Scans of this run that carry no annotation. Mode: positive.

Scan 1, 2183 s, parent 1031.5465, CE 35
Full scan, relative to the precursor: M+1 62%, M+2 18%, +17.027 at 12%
peaks = [(721.822, 37), (811.358, 8), (842.273, 40), (952.454, 32), (1002.955, 100), (1012.932, 29), (1014.031, 41)]

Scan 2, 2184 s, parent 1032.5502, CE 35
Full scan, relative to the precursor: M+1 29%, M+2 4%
peaks = [(415.330, 44), (482.277, 20), (500.279, 33), (560.999, 25), (575.500, 36), (649.353, 36), (691.026, 53), (720.039, 35), (767.892, 22), (804.573, 29), (1015.314, 100)]

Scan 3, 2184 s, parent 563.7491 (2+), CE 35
peaks = [(341.101, 10), (462.324, 11), (466.902, 12), (467.737, 19), (471.482, 40), (476.369, 23), (484.184, 9), (503.375, 11), (532.886, 10), (534.174, 100), (534.846, 14), (536.941, 14), (542.233, 13), (542.863, 33), (545.076, 21), (547.337, 13), (552.130, 19), (679.798, 8)]

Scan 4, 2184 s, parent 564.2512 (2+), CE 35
peaks = [(462.055, 35), (471.251, 24), (471.986, 20), (476.338, 14), (477.068, 19), (500.977, 13), (509.707, 13), (532.347, 14), (533.756, 18), (534.671, 100), (536.862, 53), (540.670, 16), (542.714, 62), (543.561, 20), (546.193, 22), (548.415, 27), (552.250, 26), (554.452, 31)]

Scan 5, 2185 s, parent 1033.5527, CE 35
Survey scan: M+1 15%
peaks = [(429.242, 50), (590.206, 59), (591.068, 54), (740.563, 34), (821.540, 85), (861.409, 30), (865.888, 55), (885.454, 100), (906.810, 69), (995.366, 19), (1014.684, 38)]

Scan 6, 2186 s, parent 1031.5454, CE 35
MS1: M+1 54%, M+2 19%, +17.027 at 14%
peaks = [(573.205, 22), (870.180, 100), (881.807, 72), (924.695, 90), (953.645, 35)]

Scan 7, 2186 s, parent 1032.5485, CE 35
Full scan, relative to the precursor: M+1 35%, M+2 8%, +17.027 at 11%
peaks = [(414.252, 22), (664.556, 61), (810.924, 100), (846.183, 72), (862.539, 53), (942.299, 42), (943.045, 19), (1004.478, 41), (1011.965, 71), (1013.753, 66), (1016.633, 46)]

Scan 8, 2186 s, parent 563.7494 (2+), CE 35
peaks = [(339.217, 14), (400.600, 13), (462.432, 24), (467.422, 15), (471.627, 50), (476.102, 27), (477.001, 19), (531.148, 22), (532.025, 14), (534.096, 100), (534.803, 31), (537.036, 18), (542.713, 33), (545.079, 34), (546.216, 20), (547.091, 13), (552.319, 39), (554.399, 17)]

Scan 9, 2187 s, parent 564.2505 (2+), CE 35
peaks = [(462.556, 26), (471.699, 100), (472.322, 17), (476.446, 17), (477.314, 16), (508.959, 22), (532.197, 28), (534.299, 45), (534.926, 47), (537.095, 30), (542.775, 67), (543.582, 21), (545.650, 28), (546.321, 23), (547.267, 21), (548.628, 43), (552.315, 23), (706.927, 19)]

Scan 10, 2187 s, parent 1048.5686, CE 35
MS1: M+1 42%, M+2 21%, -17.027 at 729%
peaks = [(470.817, 12), (498.303, 38), (647.210, 19), (655.701, 11), (811.546, 36), (844.748, 27), (856.447, 53), (921.409, 23), (989.661, 23), (1002.037, 45), (1032.426, 100)]

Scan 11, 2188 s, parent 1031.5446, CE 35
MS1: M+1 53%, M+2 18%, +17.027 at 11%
peaks = [(776.812, 21), (886.157, 83), (897.515, 100), (966.449, 54)]

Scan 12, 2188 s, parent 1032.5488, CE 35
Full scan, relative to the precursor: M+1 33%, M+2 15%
peaks = [(499.254, 57), (501.020, 40), (570.330, 100), (592.256, 41), (708.380, 47), (759.471, 38), (789.517, 93), (808.930, 85), (837.801, 53), (895.727, 20), (941.970, 40), (949.059, 34), (985.744, 81), (1014.390, 31), (1015.486, 78)]

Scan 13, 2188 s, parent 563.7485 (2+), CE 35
peaks = [(341.070, 26), (462.043, 29), (462.728, 29), (471.573, 38), (475.742, 28), (502.936, 13), (531.153, 35), (532.230, 15), (533.741, 21), (534.544, 100), (541.868, 20), (542.911, 58), (545.197, 23), (547.030, 32), (548.476, 20), (551.803, 31), (553.917, 16), (706.753, 16)]

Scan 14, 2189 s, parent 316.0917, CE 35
peaks = [(133.007, 25), (219.023, 13), (222.083, 22), (232.240, 13), (236.088, 15), (237.852, 14), (246.769, 37), (250.166, 13), (252.209, 12), (260.284, 20), (261.068, 100), (269.128, 20), (273.205, 29), (279.339, 22), (295.004, 14), (298.087, 70), (306.915, 40), (307.768, 20)]

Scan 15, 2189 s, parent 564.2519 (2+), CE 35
peaks = [(369.205, 10), (433.576, 11), (462.414, 24), (467.935, 23), (470.833, 9), (471.822, 59), (476.096, 21), (489.987, 9), (534.543, 100), (535.544, 10), (542.593, 33), (543.318, 38), (545.693, 11), (548.661, 56), (552.110, 20), (552.988, 14), (554.458, 25), (706.906, 14)]

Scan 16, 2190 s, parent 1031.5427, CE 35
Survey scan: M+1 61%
peaks = [(588.230, 64), (590.102, 23), (803.288, 37), (817.475, 19), (851.642, 44), (917.400, 22), (956.984, 38), (959.090, 14), (964.734, 100), (1003.794, 57), (1011.320, 10), (1013.831, 19)]

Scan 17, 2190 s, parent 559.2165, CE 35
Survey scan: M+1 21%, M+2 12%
peaks = [(456.384, 8), (462.477, 60), (465.427, 4), (466.041, 9), (471.809, 100), (503.494, 19), (509.196, 4), (509.828, 7), (546.594, 10), (547.227, 15)]

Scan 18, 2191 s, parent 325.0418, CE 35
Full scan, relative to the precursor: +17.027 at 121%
peaks = [(105.035, 5), (113.044, 10), (129.047, 30), (131.103, 10), (137.084, 4), (144.950, 9), (161.074, 21), (163.037, 5), (169.050, 9), (200.983, 8), (203.146, 9), (217.004, 5), (235.008, 81), (268.133, 100), (269.224, 18)]

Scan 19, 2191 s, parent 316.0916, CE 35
peaks = [(194.179, 14), (211.201, 14), (214.998, 13), (217.116, 15), (250.121, 24), (258.906, 33), (260.907, 100), (262.243, 16), (273.208, 58), (274.946, 32), (280.211, 30), (287.129, 14), (288.077, 19), (292.892, 30), (295.292, 22), (297.784, 80), (300.118, 23), (307.083, 60)]

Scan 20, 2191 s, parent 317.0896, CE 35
peaks = [(131.040, 13), (247.038, 4), (263.150, 8), (271.075, 5), (273.091, 4), (274.029, 5), (280.314, 27), (287.803, 5), (298.187, 100), (299.154, 5), (309.128, 6), (309.926, 5)]

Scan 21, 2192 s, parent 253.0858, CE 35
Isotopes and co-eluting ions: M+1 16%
peaks = [(129.080, 18), (151.092, 100), (152.068, 9), (168.929, 5), (179.172, 5), (197.125, 7), (225.173, 10), (238.054, 9), (239.255, 10)]

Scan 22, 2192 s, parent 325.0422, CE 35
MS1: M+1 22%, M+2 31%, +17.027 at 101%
peaks = [(105.070, 7), (113.105, 12), (129.107, 37), (131.072, 16), (139.098, 6), (145.127, 10), (160.995, 25), (163.072, 5), (169.064, 12), (201.036, 9), (203.036, 10), (235.038, 100), (268.220, 90), (269.290, 18)]

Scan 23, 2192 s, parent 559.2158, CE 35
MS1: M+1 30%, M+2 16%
peaks = [(462.482, 66), (465.740, 10), (471.831, 100), (503.215, 8), (503.839, 11), (509.415, 8), (537.437, 5), (543.774, 5), (546.693, 16), (547.496, 11)]

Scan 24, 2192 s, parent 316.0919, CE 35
peaks = [(109.011, 9), (194.050, 11), (218.276, 11), (231.113, 11), (242.069, 7), (249.878, 11), (255.282, 9), (261.119, 33), (272.885, 64), (273.831, 15), (274.985, 11), (280.279, 25), (294.808, 10), (298.005, 100), (301.377, 13), (302.323, 14), (306.077, 8), (307.066, 15)]

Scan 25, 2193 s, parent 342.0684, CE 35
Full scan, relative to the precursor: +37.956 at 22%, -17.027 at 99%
peaks = [(161.159, 6), (247.197, 8), (273.990, 4), (278.001, 5), (307.101, 6), (309.946, 5), (323.250, 100), (326.105, 42), (327.077, 11), (332.376, 5)]

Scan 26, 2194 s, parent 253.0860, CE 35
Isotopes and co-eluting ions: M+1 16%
peaks = [(129.046, 12), (151.020, 100), (152.178, 7), (179.155, 5), (197.100, 6), (225.241, 7), (238.213, 18), (239.077, 7)]

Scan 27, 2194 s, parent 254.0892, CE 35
peaks = [(129.055, 19), (130.054, 10), (151.064, 100), (152.108, 66), (180.063, 5), (226.135, 9), (238.066, 7), (239.077, 27), (240.218, 7)]

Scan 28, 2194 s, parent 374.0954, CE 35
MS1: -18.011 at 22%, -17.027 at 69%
peaks = [(149.146, 10), (164.120, 37), (252.985, 9), (285.191, 11), (305.895, 10), (310.238, 9), (318.098, 9), (324.038, 7), (328.036, 26), (328.962, 15), (332.400, 13), (340.137, 7), (342.326, 12), (346.291, 8), (356.361, 100), (357.296, 21), (358.064, 72), (359.967, 9)]

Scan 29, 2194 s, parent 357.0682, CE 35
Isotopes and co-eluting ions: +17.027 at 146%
peaks = [(267.055, 19), (268.199, 22), (269.112, 100), (286.993, 19), (311.345, 8), (312.216, 9), (314.793, 4), (338.321, 22), (339.317, 12), (341.158, 12)]

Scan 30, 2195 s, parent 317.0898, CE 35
peaks = [(131.096, 7), (226.962, 6), (253.104, 6), (261.082, 8), (263.256, 16), (298.183, 100), (299.073, 4)]

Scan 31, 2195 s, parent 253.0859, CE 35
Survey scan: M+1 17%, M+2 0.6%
peaks = [(129.078, 19), (151.033, 100), (152.186, 12), (169.215, 6), (185.178, 5), (238.143, 21)]

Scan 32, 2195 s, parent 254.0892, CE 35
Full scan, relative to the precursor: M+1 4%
peaks = [(129.030, 12), (130.126, 5), (151.091, 100), (152.099, 100), (153.033, 8), (198.057, 8), (226.141, 14), (238.139, 5), (239.149, 24), (240.222, 7)]

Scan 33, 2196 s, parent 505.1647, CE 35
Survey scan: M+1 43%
peaks = [(253.023, 56), (283.076, 7), (343.246, 4), (398.760, 10), (413.074, 21), (414.903, 8), (423.038, 7), (424.910, 4), (431.067, 100), (442.118, 5), (443.824, 4), (461.133, 5), (473.027, 24), (476.972, 4), (486.268, 5), (487.215, 16), (488.913, 36), (489.869, 5)]

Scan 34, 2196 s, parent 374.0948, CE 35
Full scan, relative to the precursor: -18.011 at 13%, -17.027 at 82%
peaks = [(164.165, 41), (178.026, 9), (260.181, 7), (275.172, 5), (285.079, 12), (313.948, 7), (316.228, 5), (323.011, 5), (328.019, 31), (328.927, 16), (330.122, 6), (333.084, 11), (338.181, 7), (340.033, 8), (346.043, 8), (356.236, 100), (357.966, 74), (364.945, 11)]

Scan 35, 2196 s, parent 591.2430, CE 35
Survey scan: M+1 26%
peaks = [(339.171, 22), (340.143, 7), (353.007, 18), (369.089, 15), (442.979, 59), (444.126, 9), (464.534, 25), (465.136, 13), (500.976, 13), (502.003, 7), (530.050, 14), (531.223, 13), (532.177, 16), (545.018, 8), (573.097, 16), (574.949, 100), (576.118, 41), (577.094, 11)]

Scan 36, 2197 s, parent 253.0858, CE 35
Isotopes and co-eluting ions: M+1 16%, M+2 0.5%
peaks = [(129.056, 10), (151.064, 100), (152.100, 7), (157.117, 4), (179.005, 6), (197.083, 7), (225.169, 12), (238.034, 14), (239.118, 7)]

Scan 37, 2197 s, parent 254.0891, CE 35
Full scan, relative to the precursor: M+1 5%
peaks = [(129.097, 19), (130.043, 12), (151.107, 100), (152.101, 67), (180.140, 6), (186.087, 5), (226.252, 6), (239.137, 36), (240.172, 5)]

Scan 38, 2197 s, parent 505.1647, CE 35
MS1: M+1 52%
peaks = [(253.150, 31), (408.855, 5), (413.079, 10), (420.937, 7), (423.009, 7), (431.032, 100), (459.903, 4), (463.869, 5), (473.136, 18), (486.444, 7), (487.411, 11), (488.870, 12)]

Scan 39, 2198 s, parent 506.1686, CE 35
peaks = [(253.175, 100), (254.148, 58), (369.102, 8), (378.415, 12), (402.048, 11), (415.175, 9), (422.182, 9), (424.168, 12), (431.101, 7), (432.085, 51), (455.274, 9), (465.165, 10), (469.422, 7), (474.198, 35), (476.122, 9), (487.710, 37), (488.524, 6), (489.836, 17)]

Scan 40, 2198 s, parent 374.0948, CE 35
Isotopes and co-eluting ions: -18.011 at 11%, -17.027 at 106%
peaks = [(164.100, 48), (262.099, 7), (297.178, 6), (305.762, 7), (323.102, 7), (328.097, 20), (329.152, 9), (330.081, 8), (338.167, 9), (339.964, 12), (346.420, 11), (347.084, 16), (355.246, 17), (356.374, 100), (358.103, 61), (360.117, 8), (364.684, 9), (365.402, 7)]

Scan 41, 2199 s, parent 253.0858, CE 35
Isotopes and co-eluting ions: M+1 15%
peaks = [(129.092, 11), (151.094, 100), (225.155, 15), (238.159, 10)]

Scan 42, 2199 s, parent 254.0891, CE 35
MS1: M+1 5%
peaks = [(129.078, 11), (130.015, 9), (151.045, 100), (152.125, 86), (153.100, 5), (186.084, 6), (198.131, 4), (226.089, 8), (239.194, 32)]

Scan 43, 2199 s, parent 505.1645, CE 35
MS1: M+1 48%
peaks = [(253.204, 26), (283.251, 7), (374.953, 6), (386.468, 8), (413.090, 10), (421.011, 5), (423.163, 10), (425.151, 11), (429.787, 9), (431.019, 100), (438.993, 9), (458.235, 7), (461.304, 9), (486.517, 16), (487.307, 31), (488.981, 22), (489.717, 6), (490.569, 6)]

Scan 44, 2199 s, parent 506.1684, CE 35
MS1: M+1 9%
peaks = [(253.055, 92), (254.076, 100), (432.115, 5), (489.915, 4)]

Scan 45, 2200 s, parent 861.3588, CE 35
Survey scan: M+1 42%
peaks = [(546.845, 13), (607.020, 12), (608.446, 39), (609.173, 64), (620.810, 14), (631.427, 13), (734.815, 100), (753.276, 30), (770.927, 17), (785.885, 61), (814.414, 14), (824.109, 26), (825.709, 19), (827.181, 13), (829.672, 17), (842.292, 67), (843.186, 29), (848.424, 23)]

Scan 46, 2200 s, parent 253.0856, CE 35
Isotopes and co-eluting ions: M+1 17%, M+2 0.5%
peaks = [(129.166, 8), (151.059, 100), (152.180, 9), (225.279, 8), (238.088, 19), (239.057, 7)]

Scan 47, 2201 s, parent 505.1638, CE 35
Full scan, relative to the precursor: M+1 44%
peaks = [(253.189, 100), (412.949, 7), (431.089, 27), (473.096, 4), (487.089, 8), (489.018, 8), (493.273, 5)]

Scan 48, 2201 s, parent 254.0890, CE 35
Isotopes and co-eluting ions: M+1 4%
peaks = [(130.005, 8), (151.055, 66), (152.112, 100), (167.138, 5), (180.038, 12), (195.172, 10), (196.225, 4), (226.117, 18), (238.232, 6), (239.108, 27), (239.977, 8)]

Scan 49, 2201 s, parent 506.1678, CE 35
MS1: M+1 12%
peaks = [(253.079, 100), (254.159, 91), (432.057, 9), (474.215, 6), (488.069, 8), (490.050, 7)]

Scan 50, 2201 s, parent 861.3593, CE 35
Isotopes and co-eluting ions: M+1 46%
peaks = [(325.280, 13), (354.313, 8), (394.993, 8), (604.753, 6), (608.763, 28), (609.523, 13), (623.025, 12), (699.628, 12), (734.641, 100), (735.699, 38), (742.317, 10), (799.278, 11), (814.503, 27), (824.232, 13), (827.276, 6), (842.631, 14), (843.638, 19), (844.403, 11)]

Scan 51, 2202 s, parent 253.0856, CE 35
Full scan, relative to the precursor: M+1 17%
peaks = [(129.107, 10), (151.047, 100), (152.091, 4), (197.089, 6), (225.219, 8), (238.093, 20), (239.193, 6)]

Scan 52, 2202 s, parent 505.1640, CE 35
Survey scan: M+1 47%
peaks = [(253.179, 100), (423.003, 5), (431.051, 11), (473.014, 4)]

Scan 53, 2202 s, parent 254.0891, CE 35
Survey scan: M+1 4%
peaks = [(129.113, 6), (129.901, 7), (151.077, 89), (152.066, 100), (153.144, 15), (166.156, 6), (180.111, 12), (181.947, 5), (209.933, 5), (226.197, 5), (238.252, 6), (239.074, 40)]

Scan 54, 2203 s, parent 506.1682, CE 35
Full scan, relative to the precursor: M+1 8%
peaks = [(253.083, 100), (254.169, 88), (432.001, 7), (489.971, 4)]

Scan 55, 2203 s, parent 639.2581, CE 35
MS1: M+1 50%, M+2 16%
peaks = [(253.111, 100)]

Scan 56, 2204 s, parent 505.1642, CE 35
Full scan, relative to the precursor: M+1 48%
peaks = [(253.164, 100), (282.097, 5), (303.110, 6), (367.241, 8), (372.967, 9), (374.880, 8), (383.387, 5), (398.946, 7), (421.021, 9), (430.991, 72), (442.144, 9), (450.918, 5), (462.105, 17), (473.056, 13), (487.270, 17), (488.996, 13), (489.999, 18), (496.005, 6)]

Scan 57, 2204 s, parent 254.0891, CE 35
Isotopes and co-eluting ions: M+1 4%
peaks = [(130.060, 17), (151.065, 91), (152.176, 100), (167.146, 6), (168.110, 8), (170.078, 5), (226.175, 12), (239.147, 41), (240.292, 5)]

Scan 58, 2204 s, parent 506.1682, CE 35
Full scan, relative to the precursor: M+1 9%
peaks = [(253.097, 100), (254.172, 92), (430.985, 4), (432.004, 8), (474.174, 5), (490.108, 4)]

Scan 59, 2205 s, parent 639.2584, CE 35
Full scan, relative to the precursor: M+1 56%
peaks = [(253.079, 100)]

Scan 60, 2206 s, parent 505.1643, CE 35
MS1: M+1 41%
peaks = [(253.117, 55), (305.973, 9), (371.108, 8), (375.030, 17), (399.118, 10), (413.033, 17), (423.284, 7), (424.132, 10), (429.805, 8), (431.009, 100), (448.052, 10), (449.427, 7), (472.952, 28), (476.120, 11), (486.374, 14), (487.239, 24), (488.997, 23), (496.445, 7)]

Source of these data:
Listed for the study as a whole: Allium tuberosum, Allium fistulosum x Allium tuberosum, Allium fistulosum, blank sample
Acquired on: LTQ-FT (Thermo Fisher Scientific)
Sample: cultivar: Nissatonegi; organism: Allium fistulosum; tissue: leaf
Project: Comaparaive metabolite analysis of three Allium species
